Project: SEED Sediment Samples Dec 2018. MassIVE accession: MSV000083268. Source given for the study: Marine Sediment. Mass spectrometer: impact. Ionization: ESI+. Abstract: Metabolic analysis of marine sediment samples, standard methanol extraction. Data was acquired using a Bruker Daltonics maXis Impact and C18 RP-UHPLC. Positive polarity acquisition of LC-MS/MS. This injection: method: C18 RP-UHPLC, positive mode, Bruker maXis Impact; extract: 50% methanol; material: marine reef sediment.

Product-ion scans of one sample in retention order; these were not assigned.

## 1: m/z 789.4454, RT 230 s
787.4293 <3%>
789.4470 <100%>

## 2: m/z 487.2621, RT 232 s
218.1008 <3%>
251.0840 <5%>
428.2349 <6%>
428.7339 <3%>
437.2326 <5%>
484.2527 <14%>
484.7506 <8%>
485.2570 <7%>
487.2617 <100%>

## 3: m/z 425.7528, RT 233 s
89.0606 <100%>
124.0808 <10%>
133.0850 <56%>
144.0773 <33%>
166.0896 <17%>
177.1119 <33%>
183.0770 <12%>
189.0432 <18%>
196.0849 <15%>
207.0554 <11%>
218.1018 <18%>
221.1416 <13%>
233.0725 <26%>
240.1142 <9%>
251.0793 <10%>
262.1260 <19%>
277.0962 <14%>
375.2057 <9%>
403.2123 <14%>

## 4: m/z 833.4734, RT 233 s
158.9650 <2%>
833.4730 <100%>

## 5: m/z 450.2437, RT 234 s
89.0601 <4%>
133.0865 <4%>
144.0771 <2%>
166.0898 <1%>
177.1122 <3%>
189.0446 <1%>
196.0863 <1%>
218.0981 <1%>
221.1368 <1%>
233.0702 <1%>
240.1127 <1%>
251.0799 <1%>
262.1229 <1%>
277.0971 <1%>
425.2204 <1%>
425.7251 <1%>
447.2350 <7%>
447.7363 <5%>
448.2378 <2%>
450.2436 <100%>

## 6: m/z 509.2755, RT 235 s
89.0584 <3%>
133.0860 <8%>
189.0391 <2%>
305.1718 <2%>
349.1859 <3%>
437.2477 <3%>
450.2421 <2%>
458.2220 <3%>
484.7597 <2%>
493.2552 <3%>
506.2629 <8%>
506.7578 <3%>
507.2636 <5%>
509.2744 <100%>

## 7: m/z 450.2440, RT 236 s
89.0606 <4%>
133.0860 <7%>
144.0775 <3%>
175.0980 <1%>
177.1130 <4%>
188.0994 <1%>
189.0422 <1%>
207.0524 <1%>
218.0973 <1%>
221.1409 <1%>
233.0720 <1%>
240.1138 <1%>
251.0816 <1%>
261.1299 <1%>
277.0981 <1%>
321.1180 <1%>
447.2339 <7%>
447.7379 <6%>
448.2450 <1%>
448.7369 <1%>
450.2435 <100%>

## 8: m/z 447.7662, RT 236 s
89.0600 <95%>
90.0670 <15%>
133.0853 <100%>
134.0891 <26%>
144.0775 <25%>
177.1119 <56%>
196.0885 <16%>
207.0502 <21%>
218.0962 <20%>
233.0727 <20%>
240.1089 <19%>
277.0933 <35%>
305.1513 <16%>
425.2180 <28%>
425.7256 <26%>
435.2252 <15%>
446.1736 <16%>

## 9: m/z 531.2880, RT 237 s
89.0605 <2%>
133.0857 <3%>
177.1120 <1%>
261.1288 <1%>
349.1824 <2%>
350.1861 <1%>
393.2080 <2%>
405.2109 <1%>
437.2354 <2%>
449.2345 <1%>
481.2616 <3%>
482.2604 <1%>
493.2568 <1%>
494.2669 <1%>
506.2651 <1%>
525.2917 <2%>
526.2872 <1%>
528.2802 <9%>
528.7831 <6%>
529.2856 <2%>
529.7863 <1%>
531.2878 <100%>

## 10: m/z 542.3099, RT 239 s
87.0446 <15%>
89.0607 <58%>
133.0857 <75%>
144.0773 <12%>
177.1116 <30%>
217.1054 <15%>
261.1308 <15%>
305.1571 <19%>
349.1833 <27%>
393.2091 <100%>
394.2135 <16%>
405.2043 <12%>
437.2350 <53%>
438.2426 <11%>
449.2338 <23%>
481.2634 <48%>
482.2634 <12%>
493.2616 <34%>
494.2660 <11%>
525.2844 <45%>
526.2921 <13%>
537.2855 <25%>

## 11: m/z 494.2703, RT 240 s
89.0606 <3%>
133.0863 <4%>
144.0771 <2%>
166.0897 <1%>
177.1121 <2%>
221.1376 <1%>
233.0715 <1%>
277.0966 <1%>
491.2599 <3%>
491.7618 <3%>
492.2637 <1%>
494.2696 <100%>

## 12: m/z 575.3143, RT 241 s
89.0602 <3%>
133.0867 <2%>
166.0895 <1%>
177.1130 <1%>
305.1578 <1%>
349.1843 <1%>
393.2102 <1%>
405.2101 <1%>
437.2367 <2%>
449.2373 <1%>
481.2633 <1%>
493.2585 <1%>
525.2874 <2%>
537.2856 <1%>
550.2926 <1%>
569.3094 <1%>
572.3046 <6%>
572.8076 <4%>
573.3062 <2%>
573.8101 <1%>
575.3140 <100%>

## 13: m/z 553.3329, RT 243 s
89.0597 <23%>
90.0671 <3%>
101.0599 <4%>
131.0695 <3%>
133.0868 <24%>
145.0872 <3%>
177.1127 <13%>
513.2830 <4%>
513.7639 <3%>
516.2836 <100%>
516.7864 <64%>
517.2831 <19%>
517.7857 <9%>
532.2564 <3%>

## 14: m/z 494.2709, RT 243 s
73.0292 <20%>
80.0547 <20%>
87.0449 <26%>
89.0602 <80%>
102.0679 <40%>
111.0737 <6%>
113.0599 <4%>
117.0911 <3%>
124.0809 <18%>
131.0679 <6%>
133.0862 <100%>
134.0902 <6%>
146.0953 <11%>
155.0999 <4%>
175.0935 <4%>
177.1119 <33%>
178.1111 <3%>
221.1352 <3%>
494.2716 <25%>

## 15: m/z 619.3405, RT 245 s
89.0603 <2%>
133.0859 <2%>
177.1112 <1%>
331.9539 <2%>
349.1836 <1%>
393.2096 <1%>
393.9709 <3%>
413.9763 <2%>
415.9731 <2%>
437.2357 <2%>
455.9877 <2%>
475.9933 <2%>
477.9898 <5%>
481.2615 <2%>
525.2897 <2%>
540.0056 <12%>
558.0181 <4%>
569.3141 <2%>
616.3318 <7%>
616.8332 <4%>
617.3328 <2%>
619.3406 <100%>

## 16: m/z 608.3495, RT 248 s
89.0593 <61%>
133.0859 <100%>
177.1127 <35%>
481.2597 <31%>
525.2881 <41%>
537.2867 <32%>
569.3097 <29%>
581.3156 <33%>

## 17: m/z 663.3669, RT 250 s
89.0607 <2%>
133.0861 <3%>
144.0777 <1%>
177.1125 <1%>
305.1559 <1%>
349.1858 <1%>
393.2087 <1%>
437.2382 <1%>
481.2615 <1%>
525.2867 <2%>
537.2897 <1%>
569.3145 <1%>
570.3210 <1%>
581.3159 <1%>
613.3414 <1%>
625.3407 <1%>
657.3659 <1%>
660.3573 <6%>
660.8613 <4%>
661.3631 <2%>
661.8611 <1%>
663.3667 <100%>

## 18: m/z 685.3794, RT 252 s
89.0604 <3%>
133.0860 <3%>
144.0771 <1%>
177.1115 <1%>
305.1591 <1%>
349.1851 <1%>
393.2113 <1%>
437.2358 <1%>
481.2627 <1%>
525.2870 <2%>
537.2916 <1%>
569.3154 <2%>
581.3145 <1%>
613.3390 <2%>
625.3432 <1%>
657.3668 <1%>
669.3666 <1%>
682.3708 <5%>
682.8724 <3%>
683.3729 <2%>
683.8724 <1%>
685.3795 <100%>

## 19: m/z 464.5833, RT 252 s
89.0604 <41%>
133.0860 <46%>
177.1109 <29%>
189.0441 <28%>
207.0556 <18%>
233.0709 <47%>
251.0810 <37%>
277.0990 <48%>
321.1286 <27%>
361.1856 <19%>
365.1489 <18%>
393.2111 <31%>
405.2106 <33%>
437.2352 <47%>
449.2369 <46%>
462.9097 <100%>

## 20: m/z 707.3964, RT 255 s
87.0448 <9%>
89.0603 <36%>
101.0598 <2%>
102.0684 <3%>
131.0689 <4%>
133.0861 <57%>
134.0895 <3%>
145.0868 <6%>
175.0967 <5%>
177.1125 <24%>
178.1153 <2%>
221.1380 <6%>
569.3145 <2%>
644.0087 <4%>
704.3861 <6%>
704.8901 <2%>
705.3937 <3%>
707.3937 <100%>

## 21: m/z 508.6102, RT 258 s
89.0596 <29%>
133.0850 <54%>
144.0781 <8%>
145.0853 <5%>
177.1126 <19%>
347.1687 <6%>
361.1866 <5%>
405.2093 <7%>
437.2357 <17%>
449.2368 <7%>
481.2671 <24%>
493.2625 <13%>
506.6037 <23%>
506.9364 <15%>
508.6078 <100%>

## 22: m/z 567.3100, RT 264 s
89.0602 <7%>
133.0851 <9%>
177.1127 <5%>
210.1487 <3%>
287.1451 <2%>
393.2139 <2%>
405.2113 <2%>
435.2284 <2%>
450.2427 <2%>
453.3451 <3%>
481.2556 <3%>
493.2617 <2%>
525.2910 <4%>
537.2865 <3%>
565.3058 <24%>
565.6384 <14%>
567.3126 <100%>

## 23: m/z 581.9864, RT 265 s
89.0611 <10%>
122.0641 <3%>
133.0865 <9%>
134.0927 <2%>
144.0765 <5%>
177.1129 <5%>
189.0435 <2%>
233.0692 <2%>
481.2653 <4%>
493.2635 <2%>
525.2825 <5%>
537.2851 <2%>
558.0227 <2%>
569.3203 <7%>
579.9793 <22%>
580.3171 <12%>
581.9858 <100%>

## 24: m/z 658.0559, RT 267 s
89.0600 <22%>
133.0864 <28%>
175.0977 <4%>
177.1128 <14%>
409.1950 <4%>
425.1611 <29%>
426.1667 <4%>
431.1790 <100%>
432.1811 <19%>
437.2314 <3%>
483.1181 <6%>
525.2886 <3%>

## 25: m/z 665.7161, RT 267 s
133.0848 <4%>
425.1636 <8%>
431.1786 <100%>
432.1826 <19%>
433.1820 <4%>

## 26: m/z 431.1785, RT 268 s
124.9375 <14%>
142.9476 <1%>
185.1154 <4%>
186.1189 <1%>
287.0632 <13%>
288.0675 <1%>
431.1783 <100%>

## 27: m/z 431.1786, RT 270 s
124.9381 <17%>
185.1143 <4%>
186.1164 <1%>
287.0638 <15%>
288.0643 <1%>
431.1785 <100%>

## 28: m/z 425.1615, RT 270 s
145.0012 <3%>
154.9431 <3%>
171.0987 <16%>
180.9571 <3%>
183.1069 <2%>
193.0763 <5%>
198.9690 <4%>
217.0581 <8%>
242.9952 <5%>
255.0337 <3%>
275.1054 <7%>
276.1043 <3%>
281.0456 <18%>
282.0545 <3%>
293.1111 <6%>
299.0561 <24%>
307.0605 <4%>
317.0700 <5%>
325.0716 <10%>
351.0860 <2%>
423.2113 <3%>
425.1606 <100%>

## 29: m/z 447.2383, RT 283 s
95.0868 <3%>
107.0864 <3%>
215.1293 <17%>
447.2382 <100%>

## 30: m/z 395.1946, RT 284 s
393.2129 <5%>
395.1947 <100%>

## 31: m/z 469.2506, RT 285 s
89.0593 <4%>
133.0848 <7%>
197.1147 <6%>
215.1272 <16%>
469.2516 <100%>

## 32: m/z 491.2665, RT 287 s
125.0941 <6%>
133.0865 <3%>
152.0539 <3%>
215.1286 <9%>
233.0675 <4%>
265.0793 <3%>
288.9120 <3%>
491.2648 <100%>

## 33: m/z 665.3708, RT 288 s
230.1488 <1%>
622.0320 <5%>
661.8620 <2%>
662.3724 <1%>
663.3471 <2%>
665.3720 <100%>

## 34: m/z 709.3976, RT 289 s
693.3653 <1%>
693.8718 <1%>
706.3558 <1%>
707.3877 <2%>
709.3983 <100%>

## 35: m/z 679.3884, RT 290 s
89.0581 <1%>
133.0864 <2%>
177.1116 <2%>
199.1328 <6%>
215.1264 <8%>
259.1526 <2%>
489.1963 <2%>
527.1476 <3%>
533.1535 <1%>
541.1854 <1%>
545.1546 <4%>
546.1525 <1%>
563.1654 <2%>
642.1317 <1%>
676.3852 <3%>
679.3881 <100%>

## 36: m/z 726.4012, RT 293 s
89.0617 <3%>
121.0804 <4%>
133.0848 <3%>
199.1326 <34%>
200.1399 <5%>
215.1289 <9%>
723.4156 <100%>
724.4164 <54%>
726.3973 <18%>

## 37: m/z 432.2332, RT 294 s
229.1416 <27%>
245.1372 <18%>
432.2328 <100%>

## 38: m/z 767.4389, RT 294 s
133.0853 <3%>
134.0882 <2%>
171.1002 <2%>
199.1336 <9%>
200.1380 <2%>
215.1257 <5%>
221.1423 <1%>
764.4514 <3%>
765.4512 <2%>
767.4393 <100%>

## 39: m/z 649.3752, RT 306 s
133.0868 <4%>
213.1488 <17%>
647.3732 <6%>
649.3766 <100%>

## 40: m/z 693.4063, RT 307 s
199.1349 <2%>
213.1485 <18%>
226.9458 <3%>
691.3895 <3%>
693.4047 <100%>

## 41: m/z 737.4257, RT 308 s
213.1468 <5%>
214.1483 <2%>
645.0201 <2%>
734.4260 <4%>
735.4217 <3%>
737.4311 <100%>

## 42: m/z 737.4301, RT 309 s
133.0850 <3%>
213.1494 <9%>
351.2018 <3%>
734.9333 <3%>
737.4279 <100%>

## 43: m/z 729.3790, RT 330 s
729.3818 <100%>

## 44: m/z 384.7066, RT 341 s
95.0880 <6%>
121.0287 <8%>
133.0253 <4%>
137.1337 <18%>
148.0402 <17%>
149.0231 <100%>
150.0256 <10%>
154.1584 <7%>
165.0651 <3%>
166.0490 <14%>
167.0537 <4%>
284.1638 <10%>
314.0690 <5%>

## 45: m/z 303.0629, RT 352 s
88.0776 <52%>
106.0886 <38%>
258.2778 <31%>
284.2975 <100%>

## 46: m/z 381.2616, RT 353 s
105.0349 <22%>
122.0603 <5%>
134.0606 <5%>
137.1329 <9%>
149.0214 <3%>
171.0627 <48%>
173.0773 <7%>
179.0652 <3%>
258.1862 <15%>
321.2430 <3%>
379.2387 <6%>
381.2625 <100%>

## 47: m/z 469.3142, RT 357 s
215.0887 <11%>
217.1062 <6%>
259.1157 <47%>
260.1200 <7%>
261.1353 <4%>
354.0721 <3%>
467.2943 <22%>
469.3140 <100%>

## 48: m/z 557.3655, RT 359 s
133.0836 <7%>
215.0887 <7%>
217.1047 <5%>
259.1161 <11%>
260.1154 <5%>
277.2138 <4%>
303.1450 <6%>
347.1680 <8%>
410.3013 <4%>
497.3434 <5%>
554.3322 <25%>
554.8419 <16%>
555.3489 <80%>
557.3660 <100%>

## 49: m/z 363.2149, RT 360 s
81.0721 <5%>
105.0334 <12%>
121.0287 <4%>
137.1324 <7%>
148.0377 <10%>
149.0234 <14%>
150.0262 <3%>
160.0391 <3%>
166.0508 <8%>
284.1648 <15%>
363.2148 <100%>

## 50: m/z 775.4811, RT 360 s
133.0847 <6%>
363.2131 <5%>
745.4384 <5%>
772.4582 <3%>
773.4455 <7%>
775.4800 <100%>

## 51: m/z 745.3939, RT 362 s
743.4104 <1%>
745.3928 <100%>

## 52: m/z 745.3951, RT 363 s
743.4083 <3%>
745.3939 <100%>

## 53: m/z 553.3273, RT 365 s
82.9440 <4%>
133.1036 <4%>
277.2185 <5%>
295.2249 <7%>
497.2989 <4%>
551.3095 <4%>
553.3267 <100%>

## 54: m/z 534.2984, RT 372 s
95.0871 <9%>
137.1330 <67%>
138.1360 <16%>
148.0398 <25%>
149.0234 <100%>
154.1593 <17%>
166.0497 <36%>
167.0544 <6%>
178.0503 <6%>
283.1805 <13%>
284.1643 <22%>
301.1930 <12%>
302.1751 <38%>
303.1775 <7%>
430.2097 <14%>
448.2227 <58%>
449.2224 <23%>
450.2128 <9%>
466.2366 <15%>
467.2418 <8%>
532.3301 <6%>
534.2985 <11%>

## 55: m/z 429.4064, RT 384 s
134.1178 <3%>
296.2955 <100%>
297.2990 <24%>
298.2999 <5%>
427.1991 <33%>

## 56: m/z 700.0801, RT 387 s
89.0583 <14%>
307.2657 <25%>
644.0140 <39%>
656.3978 <14%>
696.4088 <16%>
696.9130 <13%>
698.0672 <20%>
698.4045 <24%>
700.0817 <100%>

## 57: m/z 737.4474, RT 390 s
133.0861 <3%>
277.1631 <1%>
307.2657 <9%>
308.2626 <2%>
671.4078 <2%>
690.0735 <1%>
734.1135 <3%>
734.4354 <4%>
734.7631 <2%>
734.9303 <2%>
735.1019 <1%>
735.4302 <2%>
735.7584 <2%>
737.4481 <100%>

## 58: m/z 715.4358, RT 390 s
89.0637 <1%>
133.0870 <4%>
158.9674 <1%>
216.9206 <1%>
307.2639 <6%>
481.2580 <1%>
569.3049 <1%>
646.3877 <1%>
675.4136 <2%>
690.0696 <1%>
690.4044 <2%>
690.7318 <1%>
712.4161 <2%>
712.9156 <1%>
713.4211 <1%>
715.4346 <100%>

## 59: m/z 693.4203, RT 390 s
89.0602 <1%>
133.0864 <3%>
159.1158 <1%>
216.9287 <2%>
226.9511 <2%>
307.2637 <8%>
308.2744 <1%>
646.0506 <2%>
646.3834 <2%>
646.7144 <1%>
647.0645 <2%>
675.3959 <2%>
675.7280 <2%>
690.0723 <13%>
690.4074 <24%>
690.7424 <12%>
691.0753 <6%>
691.4153 <3%>
691.7036 <1%>
691.7554 <1%>
693.4211 <100%>

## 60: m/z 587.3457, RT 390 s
133.0867 <4%>
305.1537 <3%>
307.2654 <10%>
308.2650 <5%>
525.2885 <4%>
544.3322 <3%>
558.0225 <5%>
569.3110 <4%>
583.8647 <3%>
584.3450 <12%>
584.8458 <5%>
585.3459 <8%>
587.3463 <100%>

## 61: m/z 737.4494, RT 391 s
87.0445 <1%>
89.0605 <3%>
133.0865 <3%>
177.1124 <1%>
245.2272 <1%>
307.2634 <9%>
308.2644 <3%>
671.4127 <2%>
671.9163 <1%>
672.4111 <1%>
690.4108 <1%>
719.4183 <1%>
719.7633 <1%>
734.0971 <2%>
734.4398 <4%>
734.7744 <2%>
734.9319 <2%>
735.1052 <1%>
735.4449 <1%>
735.9280 <1%>
737.4469 <100%>

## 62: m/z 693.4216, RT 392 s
89.0594 <3%>
109.1004 <1%>
133.0869 <4%>
177.1133 <1%>
245.2275 <1%>
307.2629 <12%>
308.2679 <2%>
627.3796 <1%>
627.8845 <1%>
646.0486 <2%>
646.3937 <2%>
646.7140 <2%>
675.3957 <3%>
675.7294 <2%>
676.0742 <1%>
690.0726 <11%>
690.4076 <20%>
690.7435 <6%>
690.9141 <2%>
691.0740 <5%>
691.4128 <4%>
693.4202 <100%>

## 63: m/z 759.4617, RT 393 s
81.0688 <1%>
89.0602 <2%>
95.0847 <1%>
133.0855 <3%>
177.1158 <1%>
226.9510 <1%>
307.2621 <10%>
308.2665 <3%>
318.2359 <1%>
693.4240 <2%>
693.9170 <2%>
734.0926 <1%>
734.4349 <1%>
734.7820 <1%>
756.4623 <1%>
756.9573 <1%>
757.4440 <1%>
757.9612 <1%>
759.4584 <100%>
